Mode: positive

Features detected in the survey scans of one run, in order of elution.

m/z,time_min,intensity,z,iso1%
434.357,17.06,6.0e1,-,-
409.344,17.06,4.6e1,-,-
878.656,17.06,4.1e1,-,-
398.346,17.06,3.8e1,-,-
652.631,17.07,1.3e2,-,-
654.571,17.07,1.2e2,-,-
613.492,17.07,1.1e2,-,-
461.365,17.07,1.1e2,-,-
498.488,17.07,1.0e2,-,-
583.565,17.07,9.0e1,-,-
411.346,17.07,8.6e1,-,-
744.557,17.07,8.5e1,-,-
743.602,17.07,5.9e1,-,-
428.406,17.07,4.3e1,-,-
416.297,17.07,4.1e1,-,-
427.383,17.07,3.6e1,-,-
557.446,17.08,1.3e2,-,-
530.437,17.08,1.3e2,-,-
491.413,17.08,1.2e2,-,-
515.403,17.08,1.0e2,-,-
405.306,17.08,9.2e1,-,-
381.312,17.08,8.7e1,-,-
596.485,17.08,8.2e1,-,-
403.296,17.08,7.1e1,-,-
406.324,17.08,6.0e1,-,-
772.209,17.08,4.8e1,-,-
558.477,17.09,1.2e2,-,-
545.458,17.09,1.2e2,-,-
512.393,17.09,1.2e2,-,-
393.307,17.09,1.1e2,-,-
688.632,17.09,1.0e2,-,-
678.664,17.09,9.3e1,-,-
435.355,17.09,8.6e1,-,-
470.443,17.09,8.1e1,-,-
504.437,17.10,1.4e2,-,-
626.531,17.10,1.3e2,-,-
589.524,17.10,1.2e2,-,-
675.612,17.10,1.2e2,-,-
273.163,17.10,1.1e2,-,-
467.419,17.10,8.8e1,-,-
